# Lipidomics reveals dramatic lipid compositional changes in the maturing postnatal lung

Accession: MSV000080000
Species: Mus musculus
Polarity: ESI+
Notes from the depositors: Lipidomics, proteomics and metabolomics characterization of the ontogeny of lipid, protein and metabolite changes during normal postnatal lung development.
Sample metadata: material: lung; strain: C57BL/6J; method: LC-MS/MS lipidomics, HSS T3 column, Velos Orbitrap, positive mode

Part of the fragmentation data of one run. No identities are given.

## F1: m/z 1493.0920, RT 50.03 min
703.568: 0.233
704.651: 0.027
705.686: 0.022
717.554: 0.027
788.583: 0.021
789.753: 0.048
790.596: 1.000
791.539: 0.025
804.652: 0.082
972.658: 0.078
973.736: 0.315

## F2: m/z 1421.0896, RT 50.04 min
686.392: 0.023
703.556: 0.658
704.560: 0.654
705.567: 0.434
717.416: 0.047
718.569: 0.503
719.564: 0.998
720.558: 0.626
732.572: 0.064
733.663: 0.078
734.658: 0.033
822.756: 0.031
885.651: 0.024
886.713: 0.085
887.721: 0.126
888.563: 0.028
901.563: 0.401
902.630: 1.000
903.588: 0.867
1364.047: 0.030
1405.146: 0.065

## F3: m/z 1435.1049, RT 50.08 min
703.553: 0.550
704.587: 0.520
705.641: 0.361
718.692: 0.043
730.533: 0.403
731.561: 0.805
732.522: 0.650
733.349: 0.038
744.556: 0.033
745.629: 0.092
746.589: 0.057
835.796: 0.022
856.476: 0.024
886.800: 0.028
887.660: 0.026
913.674: 0.334
914.649: 0.825
915.648: 1.000
916.779: 0.023
1376.015: 0.048

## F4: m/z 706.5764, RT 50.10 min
124.999: 0.031
184.072: 1.000
185.075: 0.249
186.076: 0.204
187.080: 0.024

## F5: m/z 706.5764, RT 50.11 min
183.994: 1.000
184.989: 0.321
185.985: 0.281
186.969: 0.041
688.563: 0.146

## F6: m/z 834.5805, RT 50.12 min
183.991: 1.000
184.993: 0.253
185.993: 0.084
627.549: 0.035
649.590: 0.140
747.479: 0.051
816.546: 0.025

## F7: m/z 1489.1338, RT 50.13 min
687.733: 0.039
703.579: 0.215
704.595: 0.436
705.582: 0.542
706.571: 0.661
707.524: 0.374
708.317: 0.039
720.597: 0.062
721.604: 0.055
731.638: 0.051
733.685: 0.051
757.521: 0.040
782.589: 0.470
783.545: 0.936
784.583: 0.960
785.559: 0.769
786.583: 0.367
796.670: 0.052
797.596: 0.097
798.678: 0.103
799.657: 0.081
800.580: 0.044
965.589: 0.061
966.633: 0.440
967.660: 0.928
968.645: 1.000
969.662: 0.682
1430.072: 0.082

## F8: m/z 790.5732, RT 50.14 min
183.977: 0.912
184.826: 0.036
480.386: 0.023
603.558: 0.075
604.595: 0.104
605.583: 0.611
607.581: 0.066
647.578: 0.086
648.528: 0.134
649.508: 1.000
650.594: 0.023
731.532: 0.110
772.633: 0.038

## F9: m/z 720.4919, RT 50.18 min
184.051: 0.315
185.092: 0.066
186.031: 0.021
238.251: 0.036
336.195: 1.000
337.032: 0.027
385.262: 0.502
661.539: 0.093
702.509: 0.214

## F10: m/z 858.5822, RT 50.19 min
183.959: 1.000
184.977: 0.238
186.034: 0.078
547.341: 0.026
569.261: 0.027
673.552: 0.100
771.486: 0.047
799.483: 0.030
840.539: 0.101

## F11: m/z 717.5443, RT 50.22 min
183.982: 1.000
184.944: 0.066
198.097: 0.029
534.670: 0.044
657.586: 0.027
658.607: 0.256
687.472: 0.026
699.610: 0.184

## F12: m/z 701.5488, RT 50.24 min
184.029: 0.491
184.859: 0.127
488.473: 0.020
500.759: 0.080
518.472: 0.138
521.305: 0.051
557.275: 0.053
576.525: 0.114
624.632: 0.038
630.657: 0.034
642.492: 1.000
644.615: 0.044
683.647: 0.195

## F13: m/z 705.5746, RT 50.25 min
184.072: 1.000
185.075: 0.265
186.076: 0.118

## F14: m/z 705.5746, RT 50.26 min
183.987: 1.000
184.998: 0.274
185.972: 0.130
687.582: 0.136

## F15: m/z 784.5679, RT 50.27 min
183.997: 1.000
184.984: 0.345
186.013: 0.115
643.562: 0.024

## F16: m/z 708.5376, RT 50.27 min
124.999: 0.027
184.072: 1.000
185.075: 0.260
186.076: 0.119

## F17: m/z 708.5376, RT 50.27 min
184.049: 1.000
185.040: 0.311
186.069: 0.140

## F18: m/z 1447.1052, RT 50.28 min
703.566: 0.503
706.558: 0.029
717.589: 0.030
740.646: 0.040
741.645: 0.033
744.528: 0.800
758.591: 0.079
927.618: 1.000
928.469: 0.032

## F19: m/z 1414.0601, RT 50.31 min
706.547: 0.581
707.541: 1.000
708.527: 0.593
720.534: 0.070
721.633: 0.138
722.608: 0.085
889.639: 0.036
890.521: 0.065
891.578: 0.049
1354.973: 0.055

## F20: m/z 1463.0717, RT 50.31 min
706.537: 0.738
707.516: 0.743
720.551: 0.115
721.521: 0.100
756.537: 0.808
757.535: 1.000
770.508: 0.116
771.619: 0.127
889.599: 0.054
890.646: 0.033
939.651: 0.048
940.644: 0.067
943.630: 0.020
1404.165: 0.066

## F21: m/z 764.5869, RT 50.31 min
184.029: 0.389
623.538: 1.000
624.321: 0.025
706.585: 0.476
746.713: 0.027

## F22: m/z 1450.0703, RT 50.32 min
706.535: 0.949
720.663: 0.140
744.563: 1.000
745.355: 0.057
758.591: 0.149
791.615: 0.020
889.603: 0.044
927.703: 0.076
1391.018: 0.063

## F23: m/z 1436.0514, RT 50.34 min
706.526: 0.938
707.544: 0.798
720.547: 0.118
721.567: 0.131
730.505: 0.900
731.535: 1.000
744.510: 0.126
745.545: 0.131
889.614: 0.055
890.630: 0.060
913.593: 0.033
914.677: 0.063
1377.901: 0.103

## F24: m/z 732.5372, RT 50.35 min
183.987: 1.000
185.066: 0.188
186.064: 0.106

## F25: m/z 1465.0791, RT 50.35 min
706.617: 0.379
707.597: 0.815
708.568: 0.693
709.582: 0.281
720.653: 0.079
721.645: 0.098
722.636: 0.109
723.697: 0.048
756.595: 0.389
757.578: 0.927
758.586: 1.000
759.564: 0.501
770.707: 0.060
771.671: 0.124
772.659: 0.127
773.626: 0.062
842.825: 0.022
889.658: 0.029
890.703: 0.049
891.699: 0.092
940.656: 0.060
941.626: 0.055
942.682: 0.050
1405.976: 0.104

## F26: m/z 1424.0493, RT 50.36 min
706.515: 0.929
707.523: 0.909
718.550: 0.966
719.515: 1.000
720.542: 0.135
721.543: 0.141
732.583: 0.122
733.514: 0.162
889.586: 0.064
890.658: 0.064
901.638: 0.038
902.659: 0.055
1071.112: 0.033
1072.016: 0.047
1365.914: 0.109

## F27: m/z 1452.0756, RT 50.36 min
706.525: 0.542
707.525: 0.786
708.510: 0.474
720.686: 0.073
721.639: 0.096
722.611: 0.052
744.541: 0.486
745.520: 1.000
746.528: 0.574
747.159: 0.030
758.645: 0.046
759.635: 0.115
760.573: 0.053
890.655: 0.046
891.614: 0.035
927.520: 0.027
928.583: 0.064
929.601: 0.032
1393.009: 0.090

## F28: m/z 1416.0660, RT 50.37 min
124.999: 0.039
184.072: 1.000
185.075: 0.225
186.076: 0.124

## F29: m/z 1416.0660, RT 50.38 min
706.562: 0.249
707.567: 0.703
708.581: 1.000
709.554: 0.632
710.540: 0.232
720.598: 0.042
721.632: 0.078
722.595: 0.142
723.615: 0.099
724.635: 0.045
890.614: 0.025
891.726: 0.052
892.608: 0.056
1357.089: 0.076

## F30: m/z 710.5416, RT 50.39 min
184.072: 1.000
185.075: 0.488
186.076: 0.525
187.080: 0.128
188.081: 0.030

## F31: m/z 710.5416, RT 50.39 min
183.963: 1.000
184.990: 0.470
186.006: 0.544
186.997: 0.182
188.054: 0.021

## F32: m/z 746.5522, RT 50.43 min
184.011: 1.000
185.002: 0.270
185.995: 0.118
339.297: 0.054
359.362: 0.091
386.279: 0.111
388.158: 0.335
605.452: 0.035
687.416: 0.021
728.589: 0.090

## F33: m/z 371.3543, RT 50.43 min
135.059: 0.561
136.072: 0.623
148.049: 0.482
149.104: 0.444
161.124: 0.546
162.121: 0.684
176.100: 0.395
190.104: 0.630
191.144: 0.392
204.111: 0.687
205.072: 0.441
206.157: 0.389
216.139: 0.437
217.166: 0.456
230.175: 0.428
234.140: 0.894
235.132: 0.591
244.109: 0.981
245.143: 0.887
258.196: 0.523
259.149: 0.931
260.188: 0.923
261.209: 0.896
274.177: 0.469
275.225: 0.460
288.289: 0.510
289.178: 1.000
362.182: 0.613

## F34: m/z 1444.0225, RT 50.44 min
498.519: 0.033
525.374: 0.071
608.446: 0.052
703.467: 0.043
704.422: 0.072
706.491: 0.931
707.546: 0.250
719.399: 0.090
720.468: 0.238
735.803: 0.042
738.626: 0.753
741.518: 0.120
742.480: 0.061
744.800: 0.029
750.890: 0.068
830.529: 0.086
889.760: 0.047
921.604: 0.260
924.740: 0.044
976.099: 0.035
1071.845: 0.254
1090.654: 1.000
1091.328: 0.186
1183.779: 0.127
1341.929: 0.039
1370.030: 0.039
1383.893: 0.035
1426.059: 0.185

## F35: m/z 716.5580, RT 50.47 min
184.081: 1.000
184.939: 0.125
189.087: 0.044
210.897: 0.030
268.215: 0.065
394.284: 0.046
422.410: 0.110
450.508: 0.120
451.528: 0.130
478.396: 0.340
479.754: 0.195
488.489: 0.148
575.410: 0.504
580.623: 0.371
588.463: 0.088
592.677: 0.131
619.434: 0.185
629.539: 0.047
658.700: 0.142
686.512: 0.091
698.482: 0.055

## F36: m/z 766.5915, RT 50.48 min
184.072: 1.000
185.075: 0.094
186.076: 0.031
338.275: 0.034
597.484: 0.026
625.506: 0.111

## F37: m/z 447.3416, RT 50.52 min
85.119: 0.200
99.056: 0.133
141.082: 0.614
149.009: 0.052
287.972: 0.028
289.085: 1.000
307.154: 0.287
411.365: 0.028
429.339: 0.175
430.366: 0.021
431.146: 0.025

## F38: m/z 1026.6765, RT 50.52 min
522.532: 0.308
540.534: 1.000
541.896: 0.032
702.613: 0.359
703.279: 0.021
846.824: 0.024
864.579: 0.456
1008.677: 0.132

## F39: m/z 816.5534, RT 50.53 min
183.985: 0.144
629.603: 0.124
630.586: 0.171
631.563: 1.000
632.506: 0.027
674.557: 0.024
675.514: 0.157
798.657: 0.051

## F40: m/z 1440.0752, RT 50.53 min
706.619: 1.000
707.599: 0.160
708.609: 0.037
709.603: 0.061
720.630: 0.033
722.679: 0.030
723.706: 0.051
730.635: 0.084
731.532: 0.055
732.571: 0.192
733.553: 0.200
734.607: 0.792
735.738: 0.082
747.512: 0.024
748.618: 0.201
817.576: 0.027
825.134: 0.025
828.270: 0.048
889.634: 0.122
915.624: 0.024
917.535: 0.031
957.933: 0.075
958.594: 0.040
1086.568: 0.279
1087.378: 0.072
1088.262: 0.059
1381.052: 0.125
1422.077: 0.030

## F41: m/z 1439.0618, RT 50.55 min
706.551: 0.826
707.602: 0.929
708.649: 0.337
709.581: 0.270
720.546: 0.061
721.539: 0.069
722.645: 0.178
730.601: 0.187
731.644: 0.573
732.611: 1.000
733.625: 0.805
745.652: 0.036
746.617: 0.155
747.659: 0.150
760.957: 0.029
818.938: 0.026
889.690: 0.042
890.812: 0.075
898.717: 0.030
914.665: 0.037
916.696: 0.060
1071.211: 0.046
1085.141: 0.082
1086.314: 0.412
1087.067: 0.052
1255.870: 0.043
1380.036: 0.225
1420.630: 0.052

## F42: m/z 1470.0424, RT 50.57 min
454.430: 0.033
706.492: 0.618
707.586: 0.081
708.407: 0.041
764.464: 1.000
778.646: 0.091
888.642: 0.074
947.762: 0.086
997.752: 0.042
1207.856: 0.123
1286.931: 0.048
1411.091: 0.038

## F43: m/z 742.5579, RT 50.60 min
183.989: 1.000
184.958: 0.221
185.943: 0.085
478.350: 0.023
559.546: 0.026
573.569: 0.172
591.756: 0.031
592.503: 0.037
597.538: 0.039
598.495: 0.063
599.543: 0.230
600.473: 0.115
601.461: 0.531
606.634: 0.033
613.859: 0.053
683.456: 0.145
699.555: 0.024
720.639: 0.080
724.575: 0.032

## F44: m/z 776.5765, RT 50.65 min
184.000: 1.000
392.334: 0.028
496.300: 0.030
591.549: 0.917
592.435: 0.024
635.581: 0.333
717.503: 0.020
733.412: 0.060
758.667: 0.400

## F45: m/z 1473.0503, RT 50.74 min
706.573: 0.568
707.562: 0.511
708.583: 0.408
709.547: 0.097
717.677: 0.046
720.592: 0.054
721.668: 0.074
722.601: 0.123
729.737: 0.095
735.739: 0.060
764.629: 0.253
765.546: 0.409
766.623: 0.958
767.577: 1.000
778.742: 0.051
779.643: 0.070
780.607: 0.231
781.767: 0.065
889.756: 0.080
890.504: 0.075
891.716: 0.042
948.857: 0.082
950.610: 0.052
1120.359: 0.271
1244.916: 0.046
1397.895: 0.093
1413.931: 0.085
1455.212: 0.044

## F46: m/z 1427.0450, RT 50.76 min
662.561: 0.027
706.551: 0.423
707.570: 0.531
708.538: 0.210
709.604: 0.100
718.594: 0.074
719.558: 0.158
720.527: 0.895
721.538: 1.000
733.624: 0.040
734.588: 0.056
735.649: 0.083
889.647: 0.025
890.774: 0.034
903.718: 0.024
904.563: 0.030
944.976: 0.033
1073.461: 0.042
1367.870: 0.089

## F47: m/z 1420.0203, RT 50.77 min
476.306: 0.028
703.834: 0.035
706.543: 0.851
707.400: 0.054
708.535: 0.034
709.815: 0.125
710.623: 0.088
711.684: 0.030
712.582: 0.055
714.509: 1.000
715.315: 0.025
716.408: 0.027
720.594: 0.160
721.951: 0.037
728.535: 0.103
838.710: 0.043
889.696: 0.078
891.622: 0.021
897.570: 0.082
926.021: 0.030
1058.176: 0.027
1067.233: 0.023
1068.854: 0.026
1159.922: 0.052
1330.899: 0.023
1361.221: 0.039

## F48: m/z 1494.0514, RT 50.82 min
450.176: 0.048
474.269: 0.067
478.146: 0.043
706.616: 0.731
707.471: 0.566
720.920: 0.110
728.684: 0.073
729.455: 0.060
731.696: 0.047
764.489: 0.070
770.684: 0.049
771.599: 0.042
788.629: 0.652
789.514: 1.000
790.204: 0.157
791.557: 0.045
800.662: 0.054
802.681: 0.145
803.669: 0.159
853.536: 0.058
889.597: 0.150
890.512: 0.103
1141.763: 0.041
1238.787: 0.068
1419.929: 0.066
1421.046: 0.290
1436.123: 0.141
1476.921: 0.062

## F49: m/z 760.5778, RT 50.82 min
184.019: 1.000
185.068: 0.040
186.051: 0.028
376.302: 0.033
575.513: 0.076
607.623: 0.022
619.473: 0.303
620.516: 0.027
701.485: 0.051
717.454: 0.261
718.505: 0.020
742.547: 0.095
760.583: 0.059

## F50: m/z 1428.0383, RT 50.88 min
539.509: 0.027
706.537: 0.585
707.620: 0.791
708.600: 0.173
709.633: 0.057
720.637: 0.289
721.538: 0.367
722.621: 1.000
723.626: 0.673
725.037: 0.026
734.769: 0.041
736.642: 0.140
737.540: 0.087
830.583: 0.039
831.544: 0.027
889.618: 0.065
890.769: 0.071
891.793: 0.023
905.694: 0.042
906.563: 0.063
949.190: 0.025
955.696: 0.036
1070.600: 0.127
1076.038: 0.160
1077.014: 0.101
1174.896: 0.040
1351.800: 0.029
1369.973: 0.125

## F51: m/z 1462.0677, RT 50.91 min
706.508: 0.728
720.534: 0.110
756.531: 1.000
770.620: 0.112
889.686: 0.045
939.667: 0.061
1403.075: 0.053
